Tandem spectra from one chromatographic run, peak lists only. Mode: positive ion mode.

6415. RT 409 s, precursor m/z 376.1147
strong, 20-100%	204.092; 186.083; 168.070; 144.068; 138.060; 126.060; 60.046
weak, 0-20%	347.959; 173.090; 127.047; 119.040; 115.056; 109.030; 108.049; 98.064; 97.038; 96.047; 84.051; 80.054; 72.081; 66.941; 43.022

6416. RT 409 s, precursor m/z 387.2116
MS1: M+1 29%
strong, 20-100%	272.180
weak, 0-20%	212.141; 204.097; 196.064; 186.089; 184.082; 176.993; 175.128; 168.074; 160.066; 157.844; 144.075; 138.055; 127.043; 126.060; 124.999; 116.049; 104.114; 84.032; 72.080; 70.070; 68.050

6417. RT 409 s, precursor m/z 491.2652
strong, 20-100%	491.271; 386.034; 261.158; 204.143; 187.085; 147.114; 129.105
weak, 0-20%	302.239; 300.107; 288.132; 281.128; 270.104; 267.098; 243.160; 220.153; 208.053; 183.074; 181.104; 130.097; 108.970; 84.084; 45.054

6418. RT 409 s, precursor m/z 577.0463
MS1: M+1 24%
strong, 20-100%	97.030
weak, 0-20%	491.286; 435.003; 430.457; 414.412; 409.440; 405.191; 405.019; 378.232; 375.359; 348.071; 341.070; 307.029; 274.986; 235.117; 227.078; 212.813; 186.124; 178.023; 115.144; 69.052; 41.971

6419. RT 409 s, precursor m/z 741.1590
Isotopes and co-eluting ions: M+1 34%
strong, 20-100%	204.092; 186.081
weak, 0-20%	405.024; 307.032; 292.982; 274.972; 247.830; 242.971; 209.057; 201.136; 187.082; 177.003; 168.076; 158.972; 144.068; 140.996; 138.058; 136.059; 123.058; 97.031; 50.047; 44.056

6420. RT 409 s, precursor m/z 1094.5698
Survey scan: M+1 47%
strong, 20-100%	1094.572
weak, 0-20%	726.492; 682.107; 528.705; 496.662; 493.819; 490.766; 454.404; 420.822; 392.472; 340.219; 311.089; 299.241; 289.842; 248.929; 240.269; 226.843; 213.063; 204.092; 128.932; 116.105; 69.923

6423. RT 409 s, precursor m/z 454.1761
strong, 20-100%	98.986
weak, 0-20%	274.110; 273.907; 215.059; 197.051; 186.079; 181.053; 167.037; 166.056; 144.072; 136.066; 103.038; 80.973; 62.964

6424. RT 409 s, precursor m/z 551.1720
strong, 20-100%	348.084; 136.066
weak, 0-20%	551.177; 204.096; 186.085; 168.068; 144.068; 138.060

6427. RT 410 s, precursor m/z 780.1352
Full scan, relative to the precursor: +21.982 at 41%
strong, 20-100%	427.008; 204.092
weak, 0-20%	608.119; 405.027; 376.119; 364.069; 351.889; 348.068; 347.673; 347.028; 329.023; 296.967; 292.112; 249.057; 226.081; 211.803; 209.875; 200.942; 186.089; 165.916; 138.058; 126.057

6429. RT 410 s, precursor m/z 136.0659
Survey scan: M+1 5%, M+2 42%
strong, 20-100%	136.069; 119.039; 92.028
weak, 0-20%	109.057; 94.044; 67.031; 65.015

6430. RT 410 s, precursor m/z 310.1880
strong, 20-100%	213.131; 126.058; 116.073; 78.021; 70.066
weak, 0-20%	310.192; 274.100; 181.049; 180.078; 164.019; 146.011; 144.035; 136.066; 130.053; 119.038; 118.019; 98.063; 97.031; 84.047; 77.025; 76.023; 60.994

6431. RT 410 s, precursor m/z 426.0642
strong, 20-100%	136.067
weak, 0-20%	97.031

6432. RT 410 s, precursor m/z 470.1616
strong, 20-100%	386.113; 256.095; 238.080; 208.071; 136.067
weak, 0-20%	452.163; 434.141; 355.184; 311.091; 295.093; 291.068; 289.062; 274.107; 247.081; 245.066; 243.050; 227.111; 226.088; 179.056; 162.026; 130.058; 97.031

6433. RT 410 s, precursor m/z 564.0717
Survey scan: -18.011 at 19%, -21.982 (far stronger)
strong, 20-100%	450.035; 314.975; 296.965; 250.101
weak, 0-20%	564.070; 546.055; 470.302; 412.314; 410.994; 370.068; 364.316; 355.173; 220.074; 216.991; 211.027; 208.069; 205.065; 200.942; 199.013; 179.050; 162.008; 133.087

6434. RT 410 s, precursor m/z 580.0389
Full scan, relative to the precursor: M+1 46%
strong, 20-100%	466.002; 408.053; 136.066
weak, 0-20%	562.033; 484.024; 450.047; 426.076; 386.036; 348.082; 312.933; 296.967; 250.094; 216.902; 197.823; 178.043; 175.020; 155.205; 134.986; 97.030; 78.930; 57.922; 49.002

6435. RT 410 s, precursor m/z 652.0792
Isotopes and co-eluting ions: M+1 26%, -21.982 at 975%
strong, 20-100%	652.082; 448.995
weak, 0-20%	580.019; 466.014; 369.012; 349.680; 348.092; 337.275; 328.025; 304.343; 293.093; 292.119; 274.096; 222.927; 221.927; 199.255; 188.881; 136.062; 97.030; 94.112; 78.045; 67.886

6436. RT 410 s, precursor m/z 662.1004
strong, 20-100%	652.075; 540.091; 522.065; 448.992; 428.051; 348.092; 328.862; 310.117; 295.146; 255.189; 250.850; 249.186; 248.062; 136.066; 124.062; 123.058; 105.097; 101.075; 92.974; 72.928; 66.018; 51.039

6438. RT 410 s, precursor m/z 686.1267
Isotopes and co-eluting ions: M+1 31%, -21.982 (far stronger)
strong, 20-100%	542.095; 524.081; 428.051; 136.067
weak, 0-20%	664.142; 564.067; 546.055; 450.035; 444.107; 348.087; 314.975; 296.965; 250.105; 232.090

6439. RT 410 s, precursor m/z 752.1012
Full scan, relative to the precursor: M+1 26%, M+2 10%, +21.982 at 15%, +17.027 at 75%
strong, 20-100%	734.064; 564.077; 562.026; 546.068; 450.035; 348.082; 314.972
weak, 0-20%	685.719; 638.016; 465.999; 408.030; 392.978; 296.970; 282.120; 250.103; 232.090; 225.792; 218.073; 204.100; 194.902; 186.085; 136.064

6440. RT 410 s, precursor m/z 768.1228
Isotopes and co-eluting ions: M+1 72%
strong, 20-100%	768.114; 646.067; 628.055; 532.028; 136.069
weak, 0-20%	672.119; 633.080; 558.271; 548.097; 530.082; 452.067; 437.253; 428.054; 348.089; 332.166; 261.137; 250.118; 232.094; 227.078; 201.124; 173.133; 97.029

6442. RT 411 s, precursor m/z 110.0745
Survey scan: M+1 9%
strong, 20-100%	93.051; 83.063; 82.057; 81.050; 56.052
weak, 0-20%	69.048; 68.090; 66.035; 63.937; 60.994; 60.002; 58.949; 55.044; 54.036; 49.058; 48.002; 46.929; 46.071; 45.958; 43.944; 42.034; 41.032

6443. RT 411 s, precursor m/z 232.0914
strong, 20-100%	232.090; 214.080; 204.100; 187.070; 186.085; 176.106; 174.088; 173.077; 162.087; 150.067; 149.077; 148.063; 136.062; 97.030; 70.066; 69.037; 67.022; 60.059; 41.040
weak, 0-20%	72.049; 71.073; 68.049

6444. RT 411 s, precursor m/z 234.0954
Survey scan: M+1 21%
strong, 20-100%	123.058
weak, 0-20%	111.046; 106.031; 84.047; 83.039; 80.051; 56.049

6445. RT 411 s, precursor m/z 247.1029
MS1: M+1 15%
strong, 20-100%	136.066
weak, 0-20%	230.078; 174.085; 149.077; 148.067; 123.058; 119.041; 84.043

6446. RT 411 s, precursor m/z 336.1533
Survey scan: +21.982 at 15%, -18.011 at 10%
strong, 20-100%	133.063; 126.057; 84.046
weak, 0-20%	204.092; 186.078; 181.070; 168.070; 157.063; 144.070; 138.056; 136.064; 127.045; 123.063; 116.035; 98.985; 97.037; 87.056; 86.098; 83.067; 81.031; 74.027; 70.066

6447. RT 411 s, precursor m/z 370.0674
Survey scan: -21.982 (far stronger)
strong, 20-100%	250.103; 158.047; 120.969; 119.012
weak, 0-20%	291.011; 272.089; 235.011; 202.078; 155.016; 144.079; 138.063; 136.066; 133.069; 126.063; 123.061; 98.988; 97.031; 87.055; 84.047; 76.039; 69.021; 41.982

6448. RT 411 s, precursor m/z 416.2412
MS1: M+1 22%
strong, 20-100%	416.242
weak, 0-20%	399.210; 398.231; 386.235; 381.203; 312.175; 255.156; 230.157; 212.145; 175.128; 173.135; 158.096; 155.091; 145.067; 140.087; 136.066; 129.057; 127.089; 117.065; 115.091; 112.091; 70.067

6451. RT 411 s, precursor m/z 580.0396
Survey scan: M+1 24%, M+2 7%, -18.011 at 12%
strong, 20-100%	466.002; 428.054; 136.067
weak, 0-20%	562.046; 524.071; 504.683; 448.001; 444.122; 408.959; 408.065; 386.039; 370.060; 368.022; 348.076; 336.043; 330.961; 312.928; 272.006; 250.103; 232.095; 216.900; 188.167

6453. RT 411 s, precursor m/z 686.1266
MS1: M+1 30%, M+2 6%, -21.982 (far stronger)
strong, 20-100%	542.092; 524.081; 428.057; 136.066
weak, 0-20%	664.146; 564.074; 546.056; 450.038; 444.107; 348.079; 314.977; 296.960; 250.103; 232.092

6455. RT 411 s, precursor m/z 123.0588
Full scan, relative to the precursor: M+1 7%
strong, 20-100%	80.053; 78.036
weak, 0-20%	123.060; 96.050; 53.041; 42.036

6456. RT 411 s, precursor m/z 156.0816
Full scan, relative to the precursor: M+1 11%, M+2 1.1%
strong, 20-100%	110.075; 93.047; 83.063
weak, 0-20%	95.063; 82.054; 81.047; 68.050; 66.036; 56.051

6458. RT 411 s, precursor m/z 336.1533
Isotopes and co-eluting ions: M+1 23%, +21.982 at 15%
strong, 20-100%	136.067; 126.058; 123.060
weak, 0-20%	138.058; 133.064; 106.030; 97.030; 84.046; 80.051

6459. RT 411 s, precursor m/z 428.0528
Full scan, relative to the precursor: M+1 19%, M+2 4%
strong, 20-100%	136.064
weak, 0-20%	428.057; 348.092; 137.069; 133.066; 126.058; 123.058; 97.031; 84.047

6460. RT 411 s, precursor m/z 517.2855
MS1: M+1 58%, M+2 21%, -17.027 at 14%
strong, 20-100%	499.287; 404.233; 348.082; 333.197; 314.187; 262.151; 256.129; 228.151; 200.150; 185.101; 136.067; 129.103; 123.060; 97.030; 84.084
weak, 0-20%	218.158; 217.130; 186.037; 183.118; 173.022; 150.995; 144.067

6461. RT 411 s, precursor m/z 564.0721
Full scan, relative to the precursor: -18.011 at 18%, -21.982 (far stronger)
strong, 20-100%	450.035; 314.977; 296.965; 250.099
weak, 0-20%	564.074; 546.043; 517.295; 429.011; 411.005; 392.990; 392.054; 312.237; 232.090; 222.111; 216.991; 200.939; 185.099; 177.111; 168.063; 158.049; 136.066; 133.089

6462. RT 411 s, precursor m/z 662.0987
strong, 20-100%	564.080; 546.065; 540.102; 522.066; 450.044; 296.958; 86.096
weak, 0-20%	369.066; 367.170; 346.121; 344.129; 314.970; 292.795; 267.091; 250.099; 216.970; 200.937; 190.856; 136.069; 124.061; 123.055; 101.069

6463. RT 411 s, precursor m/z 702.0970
strong, 20-100%	580.050; 562.036; 466.008; 250.103
weak, 0-20%	702.101; 464.050; 458.430; 448.004; 444.987; 426.991; 408.971; 330.953; 312.943; 232.928; 214.957; 167.992; 150.117; 140.965; 137.069; 128.011; 115.074; 96.054

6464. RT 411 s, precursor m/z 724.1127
strong, 20-100%	602.066; 584.044; 488.027; 250.103
weak, 0-20%	702.335; 580.070; 562.043; 548.021; 466.014; 330.062; 325.008; 317.990; 315.374; 310.070; 306.254; 284.204; 232.095; 178.070; 136.066; 120.101; 109.941; 97.030

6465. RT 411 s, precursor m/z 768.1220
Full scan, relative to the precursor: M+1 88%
strong, 20-100%	646.071; 628.059; 532.032; 261.135; 136.064
weak, 0-20%	724.118; 645.071; 633.070; 602.066; 586.049; 558.274; 548.094; 531.034; 493.007; 452.059; 428.054; 354.078; 341.121; 332.159; 232.101; 187.078; 173.135

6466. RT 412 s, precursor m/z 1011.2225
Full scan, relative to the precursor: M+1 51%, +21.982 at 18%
strong, 20-100%	664.146
weak, 0-20%	1011.227; 542.096; 524.078

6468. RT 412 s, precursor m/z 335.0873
strong, 20-100%	98.987
weak, 0-20%	261.053; 173.027; 163.067; 127.045; 123.060; 109.032; 85.030; 81.035

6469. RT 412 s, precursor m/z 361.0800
strong, 20-100%	136.066; 123.058; 109.029; 98.985
weak, 0-20%	348.100; 315.144; 297.071; 269.139; 245.085; 240.040; 214.018; 212.045; 211.084; 190.020; 186.033; 173.027; 116.018; 110.079; 97.030; 95.069; 70.066; 58.065

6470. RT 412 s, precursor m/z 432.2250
strong, 20-100%	262.151; 212.106; 201.126; 195.112; 194.114; 184.072; 173.085; 171.079; 154.027; 147.114; 143.083; 136.067; 130.096; 129.103; 126.093; 123.047; 110.073; 89.063; 84.082; 74.061; 70.070; 41.947

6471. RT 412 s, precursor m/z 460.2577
strong, 20-100%	216.139; 198.123; 129.108
weak, 0-20%	363.211; 310.137; 309.180; 267.165; 227.086; 199.082; 197.108; 189.028; 184.074; 175.130; 150.083; 147.088; 136.069; 125.143; 110.078; 89.061; 84.084; 71.018; 70.064

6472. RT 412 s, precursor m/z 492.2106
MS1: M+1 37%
strong, 20-100%	460.274; 295.120; 259.090; 241.076; 223.070; 189.090; 163.065; 145.052; 133.053; 127.048; 115.041; 109.032; 97.030; 85.028; 73.031; 57.032
weak, 0-20%	166.016; 155.054; 69.038; 61.034; 51.967; 43.904

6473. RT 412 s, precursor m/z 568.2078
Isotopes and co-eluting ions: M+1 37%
strong, 20-100%	568.210
weak, 0-20%	550.152; 493.129; 492.118; 475.129; 439.089; 438.809; 421.104; 306.092; 271.029; 245.070; 243.046; 204.100; 201.092; 194.787; 179.033; 177.040; 156.030; 150.862; 136.066; 72.923; 49.897

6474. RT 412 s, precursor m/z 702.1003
strong, 20-100%	580.050; 568.210; 562.039; 465.999
weak, 0-20%	444.990; 439.089; 426.985; 408.968; 402.398; 330.956; 312.945; 270.046; 250.105; 216.908; 214.961; 208.038; 183.183; 177.040; 171.079; 134.989; 130.053; 97.030

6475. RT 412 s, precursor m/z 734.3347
strong, 20-100%	734.334
weak, 0-20%	732.078; 702.406; 636.341; 605.284; 585.291; 580.050; 562.043; 466.017; 373.186; 362.160; 312.928; 300.034; 268.137; 244.149; 243.162; 241.768; 226.128; 204.094; 129.106; 120.081; 84.084

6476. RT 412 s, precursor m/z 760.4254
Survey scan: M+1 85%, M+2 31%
strong, 20-100%	760.417; 734.334
weak, 0-20%	478.222; 429.107; 412.996; 394.133; 362.133; 355.165; 355.035; 354.366; 352.163; 348.087; 343.021; 342.033; 317.183; 306.970; 306.788; 287.137; 282.064; 281.059; 247.251; 232.088

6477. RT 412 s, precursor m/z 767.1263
strong, 20-100%	760.436; 645.078; 627.044; 531.037; 136.064
weak, 0-20%	559.005; 547.097; 513.059; 490.112; 377.742; 376.951; 361.117; 292.307; 250.123; 247.118; 201.132; 173.146; 144.825; 92.006; 86.098; 81.923; 72.960

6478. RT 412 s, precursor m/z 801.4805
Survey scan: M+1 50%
strong, 20-100%	801.478
weak, 0-20%	654.417; 645.060; 627.062; 538.261; 531.014; 527.351; 526.313; 474.364; 465.984; 459.231; 444.299; 426.999; 411.319; 361.141; 314.775; 254.162; 165.031; 136.061; 130.962; 110.070; 96.022

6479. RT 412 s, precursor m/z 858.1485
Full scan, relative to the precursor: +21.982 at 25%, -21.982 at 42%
strong, 20-100%	801.478; 686.128; 564.073
weak, 0-20%	771.463; 736.091; 718.080; 700.061; 546.065; 480.361; 454.815; 454.176; 450.038; 445.945; 392.221; 348.084; 314.980; 304.329; 289.763; 250.094; 232.092; 164.975; 118.112

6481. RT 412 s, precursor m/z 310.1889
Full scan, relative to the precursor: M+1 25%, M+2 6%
strong, 20-100%	213.133; 116.073; 78.021; 70.067
weak, 0-20%	235.074; 181.051; 180.074; 167.126; 164.023; 146.010; 144.031; 130.053; 126.058; 118.017; 98.064; 97.030; 88.985; 85.051; 84.047; 76.022; 60.995; 60.001

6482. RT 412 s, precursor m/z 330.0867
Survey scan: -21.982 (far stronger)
strong, 20-100%	330.084; 313.060; 312.086; 310.221; 285.067; 243.059; 213.133; 201.036; 164.025; 152.036; 136.066; 130.050; 118.016; 116.074; 98.986; 97.029; 87.034; 84.046; 78.019; 70.067
weak, 0-20%	127.061; 126.068

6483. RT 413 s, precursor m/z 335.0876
strong, 20-100%	98.987
weak, 0-20%	261.048; 173.027; 163.067; 127.042; 109.033; 85.033; 81.035

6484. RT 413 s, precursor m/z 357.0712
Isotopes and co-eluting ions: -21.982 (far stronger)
strong, 20-100%	357.072; 203.060; 177.001; 98.989
weak, 0-20%	265.019; 195.012; 184.081; 173.027; 163.067; 155.089; 130.058; 127.050; 115.041; 109.033; 101.063; 91.880; 86.096; 85.032; 80.976; 75.048; 70.069; 60.042

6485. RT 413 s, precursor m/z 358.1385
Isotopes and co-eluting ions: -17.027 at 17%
strong, 20-100%	358.140; 243.109; 176.999; 123.056
weak, 0-20%	341.121; 313.109; 238.089; 226.090; 225.091; 222.208; 194.991; 194.042; 193.061; 184.081; 178.967; 165.065; 155.047; 143.038; 138.020; 135.045; 66.078; 42.925

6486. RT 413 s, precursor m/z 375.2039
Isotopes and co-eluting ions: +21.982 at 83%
strong, 20-100%	375.204; 258.152; 203.164; 147.122; 136.062; 130.090; 129.108; 102.058; 100.042; 84.082
weak, 0-20%	358.194; 357.189; 344.394; 330.171; 276.159; 262.720; 209.100; 157.103; 133.904; 131.039; 101.114; 70.068

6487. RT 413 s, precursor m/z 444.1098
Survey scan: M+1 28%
strong, 20-100%	258.067; 232.094; 186.077; 147.114; 136.067; 123.056; 70.066; 69.036
weak, 0-20%	192.932; 185.034; 158.075; 157.826; 150.059; 144.040; 137.023; 131.108; 130.082; 129.101; 121.879; 120.074; 99.134; 90.888

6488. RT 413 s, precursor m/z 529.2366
strong, 20-100%	180.093
weak, 0-20%	357.077; 182.064; 123.060; 97.030

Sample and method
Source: Homo sapiens
MS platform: ABI Sciex 6600 TripleTOF
Preparation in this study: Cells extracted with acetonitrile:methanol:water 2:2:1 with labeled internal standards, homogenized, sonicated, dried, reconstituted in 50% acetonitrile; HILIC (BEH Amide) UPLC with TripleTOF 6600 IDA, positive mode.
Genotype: YEATS5 knockdown
Strain: MCF-7
Material: breast cancer cells
Run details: sample source: MCF-7 cell
Title: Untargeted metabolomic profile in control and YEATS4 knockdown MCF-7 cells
